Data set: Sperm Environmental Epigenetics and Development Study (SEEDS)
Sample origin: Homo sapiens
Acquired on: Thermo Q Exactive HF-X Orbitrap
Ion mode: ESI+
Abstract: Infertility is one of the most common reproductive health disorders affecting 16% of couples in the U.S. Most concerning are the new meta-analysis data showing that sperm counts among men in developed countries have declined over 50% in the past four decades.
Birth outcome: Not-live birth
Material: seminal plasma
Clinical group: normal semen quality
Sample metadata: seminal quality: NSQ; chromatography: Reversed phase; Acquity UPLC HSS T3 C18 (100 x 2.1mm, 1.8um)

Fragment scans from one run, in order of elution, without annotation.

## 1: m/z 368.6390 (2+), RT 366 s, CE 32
86.097,54|88.040,17|109.064,13|110.071,100|156.077,59|201.124,43|231.577,26|245.579,13|254.583,40|281.590,18|293.606,14|302.126,16|311.126,32|316.121,13|324.615,15|359.631,18|368.639,71|397.080,16

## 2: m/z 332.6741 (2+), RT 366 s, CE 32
86.096,38|88.039,21|110.071,74|115.050,12|141.102,10|155.118,19|156.077,100|156.099,6|183.113,36|201.124,49|269.162,7|280.128,6|280.645,6|289.158,12|289.655,7|315.647,6|340.196,8|437.214,35

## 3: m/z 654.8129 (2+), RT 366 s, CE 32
110.071,43|129.102,5|225.097,4|226.083,4|243.108,6|280.128,4|297.155,10|325.150,11|424.216,4|602.294,7|602.788,5|645.808,8|646.309,6|654.814,100|756.362,5|885.404,7|1038.529,5|1066.508,7

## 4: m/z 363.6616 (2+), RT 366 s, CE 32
107.049,15|110.071,46|119.048,15|123.043,15|147.043,18|165.055,19|176.017,18|201.126,19|312.177,100|312.678,21|335.072,51|339.164,19|345.144,15|350.234,15|353.657,17|452.250,16|567.272,31|704.324,25

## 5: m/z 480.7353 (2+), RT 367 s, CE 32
72.081,35|127.087,8|142.086,10|169.097,6|187.108,100|188.111,6|215.103,35|239.150,7|373.688,5|532.273,31|533.275,5|647.300,21|648.301,5|746.368,23|747.368,6

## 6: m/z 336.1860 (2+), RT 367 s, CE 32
107.049,9|110.071,13|119.049,12|123.044,20|147.044,14|165.055,17|281.175,21|281.675,10|290.181,22|304.178,24|304.677,11|313.183,63|313.685,23|327.181,17|327.682,6|334.237,8|336.186,100|352.248,11

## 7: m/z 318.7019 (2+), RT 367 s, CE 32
60.081,14|84.081,43|85.028,100|110.071,50|130.066,97|156.077,11|176.071,47|202.871,10|218.867,9|220.881,9|260.091,29|266.158,14|284.170,13|291.684,18|295.180,11|300.692,23|309.696,22|318.702,81

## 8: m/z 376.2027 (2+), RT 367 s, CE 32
60.045,11|84.081,16|101.072,12|120.081,42|129.103,24|130.086,11|147.113,14|162.091,11|196.146,14|207.113,100|215.515,9|235.111,12|258.146,14|302.782,13|499.299,9|500.276,17|517.300,18|518.300,9

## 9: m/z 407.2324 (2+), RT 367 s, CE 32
62.743,25|66.259,25|70.065,100|82.732,21|85.973,22|86.097,44|87.055,40|110.071,98|132.076,37|203.103,88|243.112,24|376.569,24|520.807,35|571.356,31

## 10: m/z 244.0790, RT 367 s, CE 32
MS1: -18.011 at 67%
84.045,9|85.029,6|86.096,9|87.100,12|99.080,10|100.085,10|181.918,14|185.912,16|198.133,24|220.886,7|226.074,12|226.126,17|229.932,13|244.077,100

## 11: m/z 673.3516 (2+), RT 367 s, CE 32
129.102,38|130.050,6|131.082,15|147.077,7|186.124,11|214.119,5|234.109,10|242.113,14|419.227,5|490.263,6|636.353,5|642.356,6|651.357,100|651.858,49|673.350,34

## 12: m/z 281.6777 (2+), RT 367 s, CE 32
81.070,6|84.081,4|99.081,6|110.071,5|120.066,7|208.886,8|236.877,6|238.953,4|248.973,5|253.882,14|265.022,10|267.000,8|284.030,4|299.061,100|300.063,27|415.297,10

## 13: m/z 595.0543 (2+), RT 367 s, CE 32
84.044,55|84.081,30|86.097,36|101.071,33|110.071,100|120.081,20|129.102,42|130.050,18|136.075,29|147.077,29|201.124,14|239.154,23|256.177,16|369.261,16|553.354,10|681.395,12|684.325,11|848.391,12

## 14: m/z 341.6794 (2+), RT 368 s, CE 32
86.096,41|87.056,6|88.039,9|110.072,34|110.086,6|137.054,6|141.104,7|156.077,82|156.103,11|158.093,7|184.093,6|186.090,8|201.123,100|202.124,6|249.078,6|269.163,10|437.207,7|454.240,21

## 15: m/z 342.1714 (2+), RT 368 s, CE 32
86.096,44|88.040,13|110.071,36|141.102,10|156.077,85|156.103,9|157.080,6|158.092,8|183.112,10|186.088,8|201.123,100|202.127,9|229.119,8|269.159,11|299.168,5|340.200,5|437.217,6|454.242,20

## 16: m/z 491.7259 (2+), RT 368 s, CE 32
70.065,9|72.081,7|84.044,9|84.081,6|86.096,4|110.071,12|120.081,14|129.102,7|136.075,3|187.108,10|215.103,6|403.230,3|427.201,9|434.213,5|447.304,7|491.726,100|532.279,8|960.462,4

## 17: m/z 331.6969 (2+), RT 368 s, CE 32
60.056,8|70.065,13|110.072,16|112.087,11|156.077,14|156.593,11|175.120,30|185.094,6|297.187,6|304.682,8|312.178,36|313.180,9|313.687,64|314.189,19|315.190,6|322.692,100|323.194,36|331.698,60

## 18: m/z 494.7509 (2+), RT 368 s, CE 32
70.065,14|72.081,23|84.044,11|84.081,13|102.055,9|110.071,17|120.081,24|129.102,10|136.076,6|156.102,21|201.124,100|202.126,7|229.119,38|379.223,8|532.275,17|661.317,16|760.383,44|761.394,10

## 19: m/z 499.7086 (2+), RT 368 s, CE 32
70.065,100|84.045,54|84.081,33|86.097,12|101.071,35|110.071,44|129.103,35|136.076,23|195.085,11|367.209,51|452.301,29|480.294,64|481.299,15|490.996,12|558.254,13|602.291,29|602.793,13|646.371,16

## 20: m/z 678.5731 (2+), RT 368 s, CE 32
101.071,15|110.071,100|120.082,24|129.102,72|130.050,31|136.077,9|147.077,34|161.092,9|185.165,11|235.119,9|240.137,9|354.177,10|664.352,13|672.334,9|672.660,10|673.317,8|674.051,9|768.395,9

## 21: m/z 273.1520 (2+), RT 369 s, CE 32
110.072,21|151.067,6|156.078,10|199.099,12|202.912,14|206.106,7|218.868,9|220.883,6|230.907,8|232.139,28|232.640,6|241.145,21|255.142,100|255.200,7|255.642,34|258.901,32|264.147,79|264.648,25

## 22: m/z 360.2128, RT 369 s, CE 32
70.065,42|72.081,53|84.080,44|86.096,91|110.071,97|118.086,82|156.076,35|185.102,36|197.130,76|207.113,33|215.139,100|243.134,43|341.190,30|351.200,47|360.208,71

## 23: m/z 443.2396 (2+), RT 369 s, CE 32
70.065,34|72.081,35|84.045,28|84.081,38|86.097,24|102.055,20|110.072,100|120.081,25|129.103,44|186.125,27|195.085,13|214.124,13|227.142,13|410.208,11|437.216,16|457.237,11|527.278,11|536.253,11

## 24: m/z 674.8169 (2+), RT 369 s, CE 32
101.071,9|110.072,25|129.102,66|130.050,16|130.105,12|131.082,21|136.076,30|147.077,16|186.124,15|234.109,14|235.150,14|242.110,18|637.350,7|651.857,86|652.359,100|652.859,30|778.383,9|778.638,8

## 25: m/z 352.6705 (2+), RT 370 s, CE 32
62.359,31|66.816,31|70.065,50|83.943,32|84.081,75|88.812,34|102.688,32|110.072,100|115.732,34|123.189,39|216.155,41

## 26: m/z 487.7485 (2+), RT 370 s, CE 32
70.065,12|74.060,9|84.044,13|84.081,11|86.096,100|106.050,15|110.071,20|120.081,31|129.103,16|161.092,8|186.125,9|219.133,11|364.689,8|444.284,15|643.281,47|644.277,9|756.361,33|757.362,9

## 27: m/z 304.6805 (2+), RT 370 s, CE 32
60.081,16|81.070,59|82.073,25|83.076,5|84.044,6|85.028,14|86.032,5|99.080,100|100.084,57|101.086,30|130.050,13|147.054,4|244.124,8|245.128,26|415.293,5

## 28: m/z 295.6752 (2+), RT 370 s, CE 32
84.044,48|84.081,6|85.029,5|102.055,9|130.050,100|130.072,5|148.060,18|199.147,5|232.150,5|236.877,7|250.893,5|272.675,8|278.161,4|332.222,13|398.270,7|415.295,56|416.300,14|417.310,12

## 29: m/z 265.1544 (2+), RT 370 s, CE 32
70.065,11|110.073,5|116.071,100|117.074,83|118.075,78|120.081,94|121.084,73|122.088,40|232.644,6|241.648,6|255.643,20|256.151,5

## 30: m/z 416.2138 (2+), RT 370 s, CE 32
72.081,35|127.087,9|142.086,11|169.098,7|187.108,100|188.112,4|215.103,25|239.151,6|274.188,10|287.136,6|403.230,34|404.235,5|518.257,15|617.325,23|618.327,5

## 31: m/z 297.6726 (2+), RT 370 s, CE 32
73.047,13|84.081,6|88.039,12|91.057,5|134.045,27|225.043,11|247.653,11|256.661,7|265.019,31|266.022,6|267.000,13|281.051,72|282.054,19|283.030,76|284.032,22|285.046,8|300.063,100|415.294,17

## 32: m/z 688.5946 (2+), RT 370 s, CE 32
101.071,8|110.071,51|120.081,31|129.102,43|136.076,10|207.124,7|216.100,4|222.123,6|223.109,4|235.119,6|240.134,8|643.329,10|643.580,8|648.068,4|684.087,11|684.334,11|684.579,6|688.594,100

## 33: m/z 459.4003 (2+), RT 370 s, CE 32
70.065,39|72.081,21|84.045,32|84.081,35|88.039,10|101.071,9|110.072,41|120.081,100|129.103,38|136.076,17|141.103,10|186.124,46|214.119,14|227.140,15|228.142,15|235.118,9|459.399,11|703.350,21

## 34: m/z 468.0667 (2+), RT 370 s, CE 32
70.065,35|84.044,55|84.081,40|86.097,28|101.071,16|110.072,78|120.081,100|129.102,46|136.075,37|156.077,15|197.103,8|201.125,11|247.107,21|280.944,9|455.259,8|531.299,9|545.230,13|604.826,11

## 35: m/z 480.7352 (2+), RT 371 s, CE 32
70.066,12|72.081,20|84.045,12|84.081,100|85.085,19|86.097,14|101.107,13|110.071,20|120.081,27|129.102,24|186.124,10|187.108,25|215.103,8|351.239,15|409.170,9|436.325,41|462.302,18|532.269,9

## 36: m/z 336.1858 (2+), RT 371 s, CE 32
72.925,61|74.441,59|84.081,83|89.009,59|113.949,74|216.141,100|262.066,80|284.293,76|302.803,71|339.106,66|444.391,74

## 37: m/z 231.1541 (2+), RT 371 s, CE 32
55.055,16|69.070,11|84.081,41|86.097,10|113.097,12|144.110,29|151.118,14|165.114,14|166.104,31|173.112,27|187.111,12|191.149,17|200.154,73|200.656,21|213.144,18|222.149,100|222.650,24|231.157,15

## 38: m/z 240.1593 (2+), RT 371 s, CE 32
55.055,8|84.081,16|86.097,5|113.096,6|144.109,16|151.118,8|165.116,8|166.103,11|173.112,10|187.112,6|200.154,56|200.656,15|209.159,11|222.149,100|222.651,26|231.154,25|231.658,6|382.274,5

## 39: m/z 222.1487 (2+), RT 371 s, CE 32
84.081,8|173.112,6|200.155,7|207.033,7|213.144,8|222.151,14|225.043,100|227.021,9

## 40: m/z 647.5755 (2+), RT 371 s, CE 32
101.071,8|110.071,41|120.081,35|129.102,42|156.077,5|201.125,4|207.123,6|222.125,4|235.119,8|240.135,7|392.192,5|636.326,12|640.829,4|643.073,8|643.330,10|643.577,9|647.577,100|870.436,5

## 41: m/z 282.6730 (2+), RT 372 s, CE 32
70.065,6|81.070,5|161.598,9|175.119,5|208.620,4|217.625,13|264.663,31|265.164,8|273.668,100|274.169,32|282.673,40|285.009,16|300.061,25|301.062,16

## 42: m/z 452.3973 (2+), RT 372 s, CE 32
70.065,32|84.044,26|84.081,33|86.096,14|102.055,13|110.072,34|120.081,100|129.102,54|136.075,12|215.722,11|256.755,9|277.100,28|302.792,12|360.701,8|403.557,9|434.251,8|446.567,11|604.818,28

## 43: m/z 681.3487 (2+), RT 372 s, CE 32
101.071,38|102.055,22|110.071,32|129.102,26|136.076,48|185.165,100|213.160,47|231.098,27|235.145,29|604.661,27|604.989,44|681.355,51|851.453,72|851.956,48|906.484,21|906.974,40|915.485,82|915.983,58

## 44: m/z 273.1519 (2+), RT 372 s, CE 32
115.807,9|128.140,8|132.807,10|164.075,9|197.045,10|202.913,45|218.867,27|220.883,24|230.908,19|232.138,18|241.146,12|255.148,50|255.642,24|258.901,100|264.147,58|264.648,14|302.787,12|367.474,12

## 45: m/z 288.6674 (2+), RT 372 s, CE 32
64.996,36|72.318,36|84.080,62|99.045,85|192.832,38|279.662,100|280.159,57|288.669,90|421.980,47|457.766,38

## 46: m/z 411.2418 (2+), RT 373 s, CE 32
84.044,4|84.081,42|110.072,11|129.102,20|130.086,7|147.113,6|195.088,3|375.710,3|384.717,2|402.234,4|402.733,3|411.242,100|426.275,3|444.287,8|462.297,14|529.302,3|547.308,4|657.376,4

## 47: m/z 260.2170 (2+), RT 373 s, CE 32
58.065,22|84.081,26|85.029,54|98.097,5|99.081,5|112.112,30|183.913,6|201.112,23|205.123,5|214.169,15|223.175,8|227.940,5|251.704,100|252.205,29|260.220,30|391.295,30|392.301,6|462.372,7

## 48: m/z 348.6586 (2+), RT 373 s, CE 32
70.065,18|84.045,23|110.071,34|120.081,95|166.061,15|186.091,14|195.090,7|207.126,9|211.095,8|219.608,17|231.113,100|232.117,9|235.119,48|259.106,7|341.156,10|351.142,22|420.201,12|438.210,22

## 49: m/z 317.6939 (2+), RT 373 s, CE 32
84.081,53|86.096,13|110.071,100|129.102,25|130.086,12|147.113,14|156.077,23|266.163,21|284.171,33|290.675,14|297.181,16|299.683,37|300.189,11|308.688,56|309.190,19|315.194,22|317.694,93|424.255,12

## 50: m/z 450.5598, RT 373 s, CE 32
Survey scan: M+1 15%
70.065,44|84.044,42|84.081,43|86.097,43|92.069,38|110.072,100|302.781,69

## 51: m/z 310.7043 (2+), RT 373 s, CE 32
84.081,41|110.071,13|130.088,6|208.885,6|222.158,6|256.184,9|257.195,19|257.698,6|265.192,16|278.699,12|279.190,49|279.692,9|284.883,7|287.704,8|288.197,12|296.918,12|310.705,100|336.253,18

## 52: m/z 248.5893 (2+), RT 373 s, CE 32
70.065,36|84.960,32|106.990,24|141.062,24|159.066,30|174.901,30|176.412,25|187.076,43|202.895,32|203.574,46|212.581,40|220.906,36|234.953,100|239.584,40|248.591,79|302.813,42|381.836,26|489.779,31

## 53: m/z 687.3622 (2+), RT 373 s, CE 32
110.071,2|120.081,4|129.102,18|166.086,3|197.104,2|222.124,2|240.134,3|277.119,3|479.216,2|590.830,2|604.825,5|605.317,2|613.837,3|678.368,2|687.364,100|782.429,2|805.416,5|895.519,2

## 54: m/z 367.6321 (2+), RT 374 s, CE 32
70.065,48|84.044,15|196.577,24|216.070,18|217.134,17|252.088,54|266.089,29|274.189,33|302.765,13|303.604,54|304.110,16|336.116,24|336.622,14|345.122,94|345.624,34|353.053,13|359.120,38|367.630,100

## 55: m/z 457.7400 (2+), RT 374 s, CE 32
70.065,16|84.081,19|86.097,31|110.072,61|112.113,13|120.081,100|129.102,35|166.086,31|195.088,24|227.139,45|255.133,17|310.680,14|370.157,11|384.213,46|384.714,18|398.211,17|457.741,56|604.822,26

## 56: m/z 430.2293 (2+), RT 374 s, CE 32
70.066,4|72.081,29|84.045,5|84.081,7|88.040,4|102.055,10|110.071,8|127.087,8|129.102,7|156.103,23|201.080,5|201.123,100|202.126,8|229.117,29|403.230,17|532.270,11|631.345,35|632.336,8

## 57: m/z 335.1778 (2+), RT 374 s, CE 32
107.050,13|110.071,15|119.049,18|123.044,28|147.044,19|165.055,24|280.167,18|280.668,8|289.173,11|303.170,27|303.667,15|312.176,70|312.678,26|326.173,20|326.675,7|332.222,9|335.182,100|350.232,16

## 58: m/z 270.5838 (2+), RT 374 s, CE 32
70.065,19|86.096,48|98.059,21|114.055,20|169.063,30|177.571,19|178.069,35|187.073,80|200.919,19|203.573,44|205.073,26|227.069,24|228.913,34|239.587,87|239.634,20|248.589,100|249.093,20|256.906,39

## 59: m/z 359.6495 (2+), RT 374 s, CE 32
54.907,45|70.065,80|86.097,54|110.072,100|112.112,51|121.169,43|588.567,53

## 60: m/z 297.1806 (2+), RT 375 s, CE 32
226.650,6|265.019,7|281.051,21|283.030,20|299.062,100|300.062,8

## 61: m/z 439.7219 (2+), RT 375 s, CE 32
70.065,100|110.071,11|117.066,11|120.081,13|127.087,16|145.060,14|155.082,9|175.119,31|217.133,26|245.128,11|274.187,95|358.691,14|367.695,90|368.194,24|396.206,10|461.203,9|490.262,29|637.329,26

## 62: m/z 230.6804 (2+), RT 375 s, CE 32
72.081,61|84.081,36|84.960,50|86.097,33|116.071,50|117.073,30|120.081,47|144.997,30|170.916,36|174.899,34|182.101,29|188.926,31|198.984,28|199.025,34|203.016,27|213.161,63|217.035,100|389.280,49

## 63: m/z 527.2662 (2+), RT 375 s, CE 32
84.044,56|84.081,57|86.096,39|101.071,25|110.072,80|120.081,100|129.102,73|130.050,16|166.060,15|201.123,22|235.120,17|510.261,13|510.452,14|516.257,28|517.779,22|518.280,13|519.660,18|523.465,19

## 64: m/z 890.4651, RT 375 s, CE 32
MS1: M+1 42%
72.081,69|84.045,89|84.081,48|86.096,84|101.071,52|110.071,100|129.102,49|136.075,36|138.056,52|185.165,52|232.202,29|266.010,36|724.972,32|881.947,47

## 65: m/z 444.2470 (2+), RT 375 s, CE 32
84.044,10|84.081,15|86.097,8|88.040,10|110.072,100|129.103,14|167.094,7|187.918,6|195.088,19|201.128,6|302.788,12|444.247,82|750.421,15|751.414,9

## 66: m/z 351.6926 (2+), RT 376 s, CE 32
84.044,68|86.096,100|101.071,20|129.066,10|132.102,34|145.061,6|171.113,16|197.128,18|213.111,9|228.134,8|230.630,7|242.150,9|243.134,17|255.118,7|297.157,7|311.663,13|315.166,7|443.224,6

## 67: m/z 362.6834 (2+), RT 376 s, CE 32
86.096,100|143.118,5|171.113,7|324.127,6|362.685,4|370.133,9|498.192,14|554.256,8|611.276,27|612.278,7

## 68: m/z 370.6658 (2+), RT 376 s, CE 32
84.044,5|86.096,34|170.551,5|212.087,7|218.085,7|227.092,31|227.590,8|241.090,10|283.108,6|291.121,10|291.614,35|292.114,7|305.118,10|305.610,22|314.124,100|314.625,23|362.156,7|370.666,91

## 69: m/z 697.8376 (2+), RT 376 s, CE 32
101.071,24|110.072,100|120.081,44|129.102,85|136.075,33|145.098,20|185.093,21|428.236,20|635.636,39|635.960,40|636.296,29|652.323,23|697.836,69|883.459,22|904.398,20|952.970,41|953.452,35|953.924,30

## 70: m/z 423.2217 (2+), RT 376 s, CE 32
70.065,13|72.081,37|110.072,8|141.102,9|156.101,17|186.123,20|201.124,100|202.126,8|215.727,10|229.117,17|274.186,11|287.136,11|403.226,40|404.249,9|518.256,10|582.156,8|617.322,27|830.398,8

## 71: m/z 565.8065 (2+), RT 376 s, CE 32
84.045,17|84.081,36|110.072,29|110.096,9|120.081,21|129.102,100|130.051,9|147.077,12|185.092,11|186.124,20|229.119,9|234.108,13|490.260,14|521.799,50|522.300,22|543.812,74|544.314,34|589.329,13

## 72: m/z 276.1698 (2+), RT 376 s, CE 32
59.669,13|65.950,12|84.081,39|93.068,13|127.075,19|187.097,19|214.150,13|235.161,19|258.159,31|276.166,100|335.235,16|354.244,16|356.032,13

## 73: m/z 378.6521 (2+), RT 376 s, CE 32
84.044,20|86.096,100|101.071,22|220.072,11|226.073,16|235.079,13|270.598,11|290.101,12|299.109,22|304.099,11|313.105,52|313.604,17|334.626,8|363.141,9|369.647,12|370.142,11|378.648,26|467.139,16

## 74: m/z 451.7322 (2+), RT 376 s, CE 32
70.065,16|72.081,50|86.096,100|88.039,16|110.072,46|120.066,11|127.087,15|129.103,12|141.103,21|169.098,20|186.123,95|214.117,35|253.096,16|368.119,15|475.249,35|483.146,13|590.278,18|689.346,41
